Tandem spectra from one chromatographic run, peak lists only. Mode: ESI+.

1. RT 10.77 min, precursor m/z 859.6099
m/z	859.610	255.226	857.671	256.230	855.639	227.195	133.084	207.101	857.738	309.278	337.236	856.635	221.128	251.130	663.462	228.200	257.246	856.696
int	1000	87	74	51	50	50	49	44	39	38	36	33	32	31	26	24	22	22

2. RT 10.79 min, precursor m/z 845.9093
m/z	207.102	133.082	177.109	163.075	251.129	147.044	89.054	425.252	119.049	843.430	469.283	208.102	221.135	427.233	159.098	252.129	842.432	557.339
int	1000	813	765	719	688	437	267	243	233	233	223	222	204	195	194	179	172	162

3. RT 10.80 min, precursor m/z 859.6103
m/z	859.610	857.653	856.658	256.232	255.229	855.647	857.607	543.396	309.279	227.199	228.200	856.887	228.177	337.237	338.231	549.409	584.405	545.428
int	1000	142	141	97	93	92	85	81	79	71	58	55	44	37	35	30	28	27

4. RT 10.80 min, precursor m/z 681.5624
m/z	365.134	681.562	337.103	366.138	284.265	338.103	285.266	679.542	367.137	283.253	661.476	399.215	194.122	678.515	343.216	162.993	637.460	301.211
int	1000	912	423	186	80	79	45	45	39	28	20	18	17	16	16	15	15	14

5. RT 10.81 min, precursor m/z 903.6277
m/z	903.628	900.647	901.146	900.144	215.142	273.184	244.163	186.120	901.646	175.130	302.206	447.291	737.500	621.416	563.376	505.337	679.461	117.088
int	1000	918	682	649	468	438	398	386	374	361	354	242	241	225	213	203	186	178

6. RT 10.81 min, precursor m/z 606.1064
m/z	389.249	603.452	447.291	563.373	175.130	233.173	117.086	291.214	505.336	313.196	115.071	331.215	157.120	319.179	390.248	409.266	186.122	438.287
int	1000	871	836	823	800	648	620	559	458	439	355	327	310	304	286	285	271	269

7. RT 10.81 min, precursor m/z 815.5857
m/z	815.587	634.577	813.643	337.099	652.586	653.589	499.371	811.625	812.623	635.583	227.198	255.229	215.102	499.331	500.375	227.126	365.135	87.041
int	1000	92	68	61	50	49	47	40	36	33	32	32	27	27	26	24	23	23

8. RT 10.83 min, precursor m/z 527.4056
m/z	243.132	527.407	244.138	163.110	273.139	525.353	525.404	94.063	195.137	245.135	331.175	199.143	525.438	135.100	185.132	269.136	421.231	209.147
int	1000	369	229	48	47	46	44	39	32	31	30	28	27	27	27	26	26	26

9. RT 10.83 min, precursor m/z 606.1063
m/z	563.377	389.246	447.292	233.171	603.456	175.130	505.333	117.088	445.272	273.186	604.456	438.786	467.305	429.282	503.318	448.303	506.338	564.371
int	1000	978	964	959	906	878	768	612	426	415	383	370	340	332	327	272	272	272

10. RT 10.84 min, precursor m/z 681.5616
m/z	681.562	365.133	337.103	366.135	338.107	284.266	367.139	679.547	283.263	401.229	217.193	679.493	133.096	359.047	611.481	155.102	399.305	175.064
int	1000	751	449	146	75	72	65	51	43	23	22	18	17	17	16	15	14	14

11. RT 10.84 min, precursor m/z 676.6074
m/z	283.260	365.134	337.101	284.264	366.133	338.110	177.109	285.273	585.449	307.259	251.125	284.888	395.246	163.073	267.118	673.488	674.499	173.123
int	1000	657	274	193	56	46	23	22	21	19	19	19	19	18	18	17	17	15

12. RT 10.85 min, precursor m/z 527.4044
m/z	243.132	527.403	244.132	480.339	105.063	228.140	132.984	188.124	119.080	213.104	112.078	136.075	337.107	451.378	121.092	215.105	133.080	185.130
int	1000	287	93	50	47	46	43	43	39	38	38	33	32	32	32	31	29	29

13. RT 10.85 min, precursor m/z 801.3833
m/z	133.082	207.101	163.075	251.126	119.050	177.110	147.043	801.387	799.585	115.070	89.054	208.102	252.133	175.128	249.149	189.095	337.202	469.287
int	1000	681	440	390	384	371	345	278	205	195	173	167	154	150	150	150	149	142

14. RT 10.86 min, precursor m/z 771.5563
m/z	771.558	769.613	255.228	768.613	767.593	207.097	227.195	228.200	226.950	256.230	267.150	485.286	371.224	191.152	263.159	515.420	337.105	233.175
int	1000	310	61	58	46	36	32	27	27	24	22	19	18	18	17	17	16	15

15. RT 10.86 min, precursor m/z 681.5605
m/z	681.562	365.133	337.102	366.135	338.106	284.263	679.538	679.495	367.140	339.108	135.116	233.074	425.272	453.832	678.526	151.106	327.232	199.143
int	1000	870	330	276	94	72	60	52	38	30	24	23	22	21	20	20	20	20

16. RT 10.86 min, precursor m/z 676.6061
m/z	283.260	365.135	337.103	284.263	366.138	338.105	676.601	674.501	608.485	283.322	396.368	89.057	249.144	285.259	301.171	85.094	307.264	183.093
int	1000	421	249	137	51	32	26	22	18	18	18	17	17	16	15	14	13	13

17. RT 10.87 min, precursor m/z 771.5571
m/z	771.556	769.612	768.598	255.230	767.595	256.231	227.197	365.134	147.041	158.958	207.100	228.209	457.363	396.369	418.261	769.834	203.179	285.268
int	1000	393	57	55	45	31	28	23	18	15	14	13	12	12	12	11	11	11

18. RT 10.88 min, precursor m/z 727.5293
m/z	725.587	727.530	724.578	227.195	725.827	723.566	725.728	227.225	239.101	109.096	471.305	284.256	291.210	643.416	161.124	445.294	413.264	417.222
int	1000	624	53	27	23	22	19	17	17	16	16	15	15	15	15	14	14	14

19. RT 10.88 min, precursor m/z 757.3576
m/z	251.129	133.083	163.076	207.100	147.044	89.055	119.048	337.102	757.356	755.577	177.108	513.308	233.118	754.603	189.090	425.263	164.079	753.623
int	1000	941	914	701	576	500	455	451	373	369	360	355	299	267	256	249	244	242

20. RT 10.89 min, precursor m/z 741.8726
m/z	562.516	544.508	724.577	175.130	117.087	262.250	563.520	233.170	725.567	291.215	545.501	739.576	115.072	309.276	447.294	621.421	300.283	546.516
int	1000	964	901	717	567	508	487	459	409	404	306	277	246	238	232	229	216	213

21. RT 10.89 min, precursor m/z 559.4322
m/z	275.158	559.427	276.163	261.142	497.387	151.109	275.256	303.188	283.202	189.126	557.444	411.363	181.118	219.139	502.375	245.222	512.405	128.139
int	1000	191	159	103	96	86	61	59	56	53	50	45	45	43	42	41	40	39

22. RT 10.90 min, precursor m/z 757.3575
m/z	207.102	133.082	251.127	147.044	163.075	337.103	755.555	119.048	753.615	177.108	757.352	425.253	221.134	754.600	89.056	145.065	189.090	208.101
int	1000	778	668	493	488	451	410	357	353	344	258	206	185	184	177	177	176	151

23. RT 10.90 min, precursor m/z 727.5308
m/z	725.587	727.532	724.575	723.562	145.101	262.246	227.194	229.203	263.251	207.099	285.270	159.110	317.198	643.463	413.262	725.828	258.239	455.307
int	1000	806	60	53	29	27	19	18	18	17	17	16	15	15	15	14	14	14

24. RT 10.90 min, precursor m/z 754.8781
m/z	751.606	752.607	207.102	133.082	177.108	147.045	163.074	251.129	119.047	89.056	425.255	295.157	427.229	381.224	337.101	233.118	513.314	293.178
int	1000	796	408	329	269	209	206	155	151	98	87	86	86	75	66	54	54	52

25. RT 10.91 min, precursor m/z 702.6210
m/z	309.276	310.280	311.289	365.135	699.510	133.081	700.513	312.291	277.132	163.073	113.131	398.376	417.216	419.234	209.147	129.072	126.846	353.302
int	1000	301	193	103	61	60	40	34	25	25	24	23	23	23	23	21	21	21

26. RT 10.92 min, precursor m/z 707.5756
m/z	707.577	365.136	311.290	366.136	310.280	309.272	227.201	705.484	704.524	207.101	312.292	239.100	145.065	704.999	399.270	319.185	125.104	147.112
int	1000	547	197	156	105	96	55	43	36	32	28	24	23	22	21	21	20	18

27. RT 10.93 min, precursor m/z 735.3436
m/z	163.074	207.101	133.082	147.043	119.047	251.129	191.068	189.089	731.556	339.181	177.108	283.263	295.154	383.206	733.563	469.283	233.172	175.132
int	1000	955	802	617	584	404	329	238	209	205	200	187	184	181	181	179	149	149

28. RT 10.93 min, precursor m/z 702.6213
m/z	309.276	310.279	311.289	365.132	337.106	133.081	700.542	445.288	417.231	699.490	699.561	702.620	700.473	449.323	312.287	353.338	421.342	255.230
int	1000	200	110	68	39	33	31	29	26	24	23	22	22	22	21	21	18	18

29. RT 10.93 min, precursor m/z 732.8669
m/z	251.127	119.048	133.081	729.542	147.044	207.102	163.077	381.228	730.544	313.164	293.180	177.111	89.057	115.069	295.154	425.252	87.039	252.127
int	1000	831	706	645	560	506	396	340	291	242	241	227	214	172	165	141	135	130

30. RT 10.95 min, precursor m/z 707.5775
m/z	707.576	365.133	311.290	366.137	309.280	310.283	239.094	163.073	119.049	705.525	705.574	312.297	133.082	147.043	191.174	227.202	295.262	177.109
int	1000	498	185	102	72	52	40	39	30	29	27	24	23	20	20	19	19	18

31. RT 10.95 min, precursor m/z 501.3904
m/z	501.385	147.113	199.166	125.091	107.083	105.064	149.049	112.960	227.178	203.099	113.094	200.167	129.060	499.359	145.100	221.142	121.098	134.999
int	1000	217	189	118	105	87	83	80	79	78	75	70	69	68	66	65	59	59

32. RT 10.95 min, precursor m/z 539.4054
m/z	283.164	537.411	539.407	193.117	211.127	284.171	282.272	134.099	125.058	175.109	133.096	99.039	147.115	213.137	159.113	230.157	115.072	144.087
int	1000	456	364	277	243	204	170	149	145	135	127	123	120	115	80	80	76	76

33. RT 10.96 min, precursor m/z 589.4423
m/z	305.170	589.447	306.175	587.426	587.466	283.260	319.179	333.205	301.174	111.042	307.255	117.064	199.171	307.181	587.546	81.068	237.182	277.143
int	1000	237	122	92	84	63	53	41	37	37	37	36	35	34	34	34	32	31

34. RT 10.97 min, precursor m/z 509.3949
m/z	227.138	509.394	228.139	123.078	134.107	215.124	164.091	145.091	177.168	283.173	159.111	329.290	175.096	363.328	305.236	381.333	85.062	474.282
int	1000	720	284	109	81	78	73	65	64	57	51	51	50	50	47	47	45	44

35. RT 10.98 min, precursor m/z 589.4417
m/z	305.171	589.448	306.177	587.461	587.549	587.426	303.152	307.180	385.314	311.202	277.131	199.163	305.139	303.189	270.905	283.260	100.102	337.107
int	1000	422	335	286	278	271	195	161	152	142	130	106	103	102	93	92	90	89

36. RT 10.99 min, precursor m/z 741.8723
m/z	562.516	175.130	309.278	544.508	233.171	724.573	117.086	505.336	389.250	157.119	563.516	244.161	563.375	739.566	291.215	545.517	115.071	99.076
int	1000	959	803	799	701	690	501	480	423	391	373	372	354	346	320	309	308	287

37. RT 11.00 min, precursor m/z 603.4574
m/z	319.185	603.455	320.188	365.133	601.444	600.423	301.172	563.373	445.349	317.168	281.241	185.140	318.169	249.113	217.182	601.515	119.080	130.058
int	1000	391	190	93	88	78	48	48	45	45	32	29	26	26	25	25	25	25

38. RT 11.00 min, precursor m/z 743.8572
m/z	309.276	117.087	544.508	447.293	724.567	562.518	157.119	741.573	175.130	621.418	679.464	563.525	233.173	505.333	737.502	262.250	244.160	273.183
int	1000	214	210	204	186	184	177	168	154	147	146	142	136	135	122	102	96	96

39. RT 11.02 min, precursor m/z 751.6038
m/z	751.604	227.195	310.277	309.275	311.288	228.201	749.567	748.557	312.297	133.083	271.219	117.087	158.958	201.159	347.257	748.657	165.128	629.452
int	1000	273	154	103	77	61	45	39	30	23	22	21	21	19	19	19	17	17

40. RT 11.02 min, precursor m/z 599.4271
m/z	443.347	319.186	444.347	599.420	485.357	486.362	217.118	315.156	411.364	177.159	316.155	445.354	163.074	365.133	597.468	151.108	317.165	261.221
int	1000	743	335	240	198	188	132	123	109	105	101	97	88	86	76	74	72	70

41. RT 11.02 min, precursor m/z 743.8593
m/z	309.277	157.119	175.128	233.172	117.087	310.285	447.290	562.517	621.418	438.288	741.562	737.502	544.507	679.462	505.332	186.122	389.250	563.373
int	1000	290	282	260	242	240	198	185	179	175	161	156	154	151	149	146	137	125

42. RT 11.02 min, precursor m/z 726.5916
m/z	726.592	723.576	724.578	262.253	284.266	227.195	283.259	445.253	269.076	471.303	363.268	265.141	417.228	280.257	245.233	443.231	175.130	655.486
int	1000	446	259	114	89	62	42	42	38	37	35	34	32	31	30	29	29	27

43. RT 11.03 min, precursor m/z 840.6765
m/z	227.197	840.669	283.261	228.202	837.573	365.139	838.668	227.166	629.443	795.578	359.269	199.145	133.083	135.091	682.639	495.401	271.238	769.610
int	1000	341	116	112	68	57	51	48	46	45	44	43	41	40	40	39	38	36

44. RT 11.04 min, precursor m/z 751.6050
m/z	751.606	227.199	310.279	309.280	311.298	749.573	228.197	748.550	748.583	438.308	155.139	749.662	471.301	109.103	359.271	229.197	748.675	337.111
int	1000	386	122	103	85	73	53	29	29	27	26	24	23	22	21	20	20	19

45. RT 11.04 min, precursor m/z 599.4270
m/z	443.348	319.186	444.354	151.112	485.363	159.074	599.424	315.156	341.202	486.361	123.076	457.360	205.079	309.274	317.171	109.099	243.178	169.123
int	1000	654	323	142	119	113	109	81	79	77	75	60	56	56	51	50	50	47

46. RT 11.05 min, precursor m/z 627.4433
m/z	233.174	447.294	621.410	505.335	175.130	389.247	625.479	563.368	624.491	117.088	343.183	603.417	313.192	283.259	279.193	380.246	319.185	215.145
int	1000	955	858	807	721	680	615	561	476	464	444	348	345	339	323	321	314	299

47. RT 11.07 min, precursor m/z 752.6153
m/z	227.198	752.608	228.201	750.624	153.087	585.451	251.142	749.571	165.121	135.115	333.184	749.617	99.049	467.277	143.103	161.129	89.057	309.269
int	1000	875	107	55	53	42	40	40	39	39	38	36	36	36	35	35	34	33

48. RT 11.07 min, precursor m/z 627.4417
m/z	117.086	389.253	175.129	505.332	447.290	115.072	622.424	621.417	186.120	625.490	563.369	233.170	429.279	307.262	448.297	331.203	409.260	99.074
int	1000	816	768	731	628	567	542	539	452	415	396	374	363	325	320	303	302	292

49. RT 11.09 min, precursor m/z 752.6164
m/z	227.196	752.610	228.199	749.604	309.272	750.624	469.301	229.202	183.098	109.098	246.131	749.522	376.904	497.351	227.167	271.222	351.212	151.108
int	1000	759	121	62	54	53	48	44	41	36	34	32	31	31	30	30	30	29

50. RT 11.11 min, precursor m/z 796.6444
m/z	227.198	796.639	228.201	133.083	283.262	175.132	117.086	505.333	679.455	115.074	389.244	157.120	291.218	505.362	183.206	525.343	226.949	349.253
int	1000	532	121	110	103	76	74	61	54	48	47	46	46	45	44	43	43	42

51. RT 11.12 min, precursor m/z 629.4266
m/z	283.259	505.336	563.374	621.417	447.287	627.456	389.251	175.129	627.487	117.087	273.184	284.263	307.262	622.411	503.321	467.300	561.357	409.258
int	1000	236	232	228	208	199	196	177	174	173	165	156	153	126	116	114	113	97

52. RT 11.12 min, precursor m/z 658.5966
m/z	309.276	345.237	310.281	311.289	655.495	656.490	404.265	403.249	655.432	346.237	197.122	282.277	121.100	373.228	201.170	375.220	147.107	189.109
int	1000	361	199	98	96	65	55	38	38	37	34	34	33	33	32	30	29	29

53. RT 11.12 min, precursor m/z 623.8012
m/z	505.332	175.131	621.417	447.288	117.086	563.370	291.216	157.116	389.248	233.172	211.089	186.122	115.070	564.384	525.352	349.252	331.203	619.402
int	1000	943	939	904	903	796	617	419	405	401	270	260	256	240	202	201	198	192

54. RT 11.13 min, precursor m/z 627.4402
m/z	447.292	505.333	175.129	186.121	563.374	117.087	621.417	233.173	215.145	409.263	625.467	389.248	244.164	390.251	448.292	429.279	313.198	467.308
int	1000	989	960	865	734	730	696	644	537	521	471	439	399	359	356	348	343	342

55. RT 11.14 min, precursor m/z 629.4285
m/z	283.260	447.290	505.338	389.248	117.088	563.374	438.281	621.412	467.305	371.236	496.330	627.454	627.506	157.119	233.171	331.202	284.265	622.417
int	1000	361	287	286	281	279	242	198	179	171	166	155	143	131	126	112	111	109

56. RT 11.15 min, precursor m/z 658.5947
m/z	309.276	310.276	345.239	311.288	403.245	656.492	655.495	375.221	225.068	151.105	346.243	135.111	339.186	195.133	224.269	162.135	347.210	232.098
int	1000	193	173	151	113	107	96	83	70	65	59	54	48	47	45	45	42	41

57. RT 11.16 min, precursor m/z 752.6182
m/z	227.198	752.611	228.201	749.567	311.282	283.260	750.558	309.279	469.290	371.222	133.081	310.279	749.640	166.098	271.219	748.578	215.141	226.952
int	1000	649	157	84	78	52	42	41	38	37	32	30	26	26	25	25	24	23

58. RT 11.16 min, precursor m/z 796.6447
m/z	227.197	228.205	175.133	233.171	621.417	505.326	117.087	793.523	309.277	157.118	737.491	793.580	563.369	389.252	183.210	447.295	157.096	291.215
int	1000	192	155	148	98	92	89	82	82	72	70	62	60	59	58	57	52	51

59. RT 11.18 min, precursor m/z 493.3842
m/z	381.260	493.386	269.132	382.261	270.134	123.041	157.007	383.263	223.128	111.008	119.048	93.067	381.198	143.104	271.145	490.322	139.071	325.191
int	1000	891	312	185	44	34	33	32	31	28	23	21	20	19	17	15	15	14

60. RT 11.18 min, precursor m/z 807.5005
m/z	493.383	494.388	337.101	338.106	495.394	381.260	283.257	803.551	803.593	803.636	339.108	309.280	805.624	803.205	804.551	793.568	107.082	804.620
int	1000	367	322	103	52	46	45	26	20	18	18	16	16	16	15	14	13	12

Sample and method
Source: Homo sapiens
Instrument: maXis
Study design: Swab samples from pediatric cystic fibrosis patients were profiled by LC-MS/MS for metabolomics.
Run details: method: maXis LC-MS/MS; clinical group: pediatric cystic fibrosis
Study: Pediatric CF samples
